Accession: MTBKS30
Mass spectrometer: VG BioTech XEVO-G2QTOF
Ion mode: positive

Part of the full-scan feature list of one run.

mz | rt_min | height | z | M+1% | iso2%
325.074 | 2.67 | 9.6e1 | - | - | -
145.028 | 2.70 | 2.9e2 | - | - | -
660.170 | 2.76 | 1.6e3 | - | - | -
145.061 | 2.76 | 4.2e2 | - | - | -
146.061 | 2.81 | 5.5e2 | - | - | -
188.071 | 2.81 | 4.6e2 | - | - | -
709.177 | 2.86 | 1.5e2 | 1 | 47 | -
500.127 | 2.86 | 5.4e1 | - | - | -
710.207 | 2.87 | 1.9e2 | - | - | -
517.143 | 2.88 | 6.6e1 | - | - | -
111.042 | 2.88 | 6.4e1 | - | - | -
337.086 | 2.88 | 1.3e2 | - | - | -
692.198 | 2.88 | 7.3e1 | - | - | -
448.127 | 2.92 | 5.8e1 | - | - | -
465.105 | 2.95 | 5.0e2 | - | - | -
627.143 | 2.95 | 1.3e2 | - | - | -
628.144 | 2.97 | 3.8e1 | - | - | -
163.039 | 3.07 | 6.3e3 | 1 | 14 | -
145.028 | 3.07 | 2.6e3 | - | - | -
135.043 | 3.07 | 2.0e3 | 1 | 8 | -
117.033 | 3.07 | 1.6e3 | 1 | 13 | -
107.049 | 3.07 | 4.0e2 | - | - | -
146.035 | 3.08 | 1.6e2 | - | - | -
89.039 | 3.09 | 1.1e3 | 1 | 8 | -
77.039 | 3.10 | 1.2e2 | - | - | -
79.053 | 3.10 | 1.1e2 | - | - | -
118.041 | 3.10 | 7.0e1 | - | - | -
63.023 | 3.10 | 2.0e1 | - | - | -
89.036 | 3.22 | 8.3e1 | - | - | -
163.036 | 3.24 | 2.2e2 | - | - | -
90.041 | 3.38 | 5.8e1 | - | - | -
164.052 | 3.39 | 4.1e1 | - | - | -
135.044 | 3.40 | 7.7e2 | - | - | -
163.039 | 3.41 | 2.7e3 | 1 | 7 | -
145.028 | 3.41 | 1.1e3 | 1 | 7 | -
117.033 | 3.41 | 7.0e2 | - | - | -
89.039 | 3.41 | 6.0e2 | - | - | -
107.046 | 3.41 | 4.5e1 | - | - | -
112.075 | 3.48 | 4.4e2 | - | - | -
140.106 | 3.49 | 1.2e3 | 1 | 9 | -
94.063 | 3.49 | 5.7e1 | - | - | -
235.180 | 3.55 | 1.5e3 | - | - | -
86.096 | 3.55 | 9.6e2 | - | - | -
145.030 | 3.67 | 8.8e1 | - | - | -
124.112 | 3.81 | 6.7e2 | 1 | 16 | -
224.164 | 3.82 | 1.9e3 | - | - | -
93.070 | 3.82 | 2.6e2 | - | - | -
510.189 | 3.88 | 1.4e2 | - | - | -
491.178 | 3.89 | 1.1e2 | - | - | -
491.157 | 3.89 | 6.2e1 | - | - | -
648.212 | 3.89 | 2.2e3 | 1 | 41 | 14
630.194 | 3.89 | 1.2e3 | 1 | 33 | 7
630.208 | 3.90 | 8.4e2 | - | - | -
509.180 | 3.90 | 4.5e2 | - | - | -
650.238 | 3.90 | 1.3e2 | - | - | -
122.027 | 3.91 | 1.4e2 | - | - | -
510.173 | 3.91 | 8.5e1 | - | - | -
147.081 | 3.91 | 3.9e1 | - | - | -
651.216 | 3.92 | 7.4e1 | - | - | -
581.148 | 4.01 | 2.3e2 | - | - | -
288.063 | 4.03 | 1.2e2 | - | - | -
241.051 | 4.10 | 5.3e1 | - | - | -
153.016 | 4.11 | 2.0e2 | - | - | -
135.045 | 4.11 | 9.7e1 | - | - | -
287.055 | 4.12 | 1.9e4 | 1 | 19 | -
449.108 | 4.12 | 5.4e3 | 1 | 28 | 6
153.019 | 4.13 | 3.3e2 | - | - | -
286.042 | 4.13 | 1.2e2 | - | - | -
287.019 | 4.17 | 8.7e1 | - | - | -
135.039 | 4.17 | 2.5e1 | - | - | -
290.073 | 4.18 | 2.0e1 | - | - | -
450.119 | 4.19 | 1.4e2 | - | - | -
290.073 | 4.19 | 2.0e1 | - | - | -
153.020 | 4.21 | 8.4e1 | - | - | -
648.212 | 4.44 | 2.4e3 | 1 | 37 | -
463.168 | 4.44 | 8.3e1 | - | - | -
122.026 | 4.44 | 2.6e2 | - | - | -
491.184 | 4.44 | 1.3e2 | - | - | -
510.182 | 4.46 | 7.8e1 | - | - | -
301.071 | 4.58 | 1.6e3 | - | - | -
302.076 | 4.59 | 3.9e2 | - | - | -
464.113 | 4.59 | 7.8e1 | - | - | -
463.128 | 4.60 | 5.5e2 | 1 | 22 | -
510.179 | 4.66 | 1.7e2 | - | - | -
509.182 | 4.66 | 9.4e2 | - | - | -
648.211 | 4.66 | 8.7e2 | 1 | 34 | 30
630.197 | 4.66 | 2.8e2 | 1 | 61 | -
511.202 | 4.66 | 2.0e2 | - | - | -
632.225 | 4.75 | 1.2e2 | - | - | -
630.209 | 4.76 | 2.0e2 | - | - | -
651.216 | 4.78 | 1.8e2 | - | - | -
88.037 | 4.79 | 1.0e2 | - | - | -
124.023 | 4.79 | 6.0e1 | - | - | -
510.201 | 4.79 | 2.0e2 | - | - | -
648.212 | 4.80 | 6.9e3 | 1 | 37 | 14
509.178 | 4.80 | 8.5e2 | 1 | 34 | -
527.194 | 4.80 | 7.6e2 | 1 | 55 | -
481.185 | 4.80 | 4.4e2 | - | - | -
499.193 | 4.80 | 2.5e2 | - | - | -
631.210 | 4.80 | 1.4e2 | - | - | -
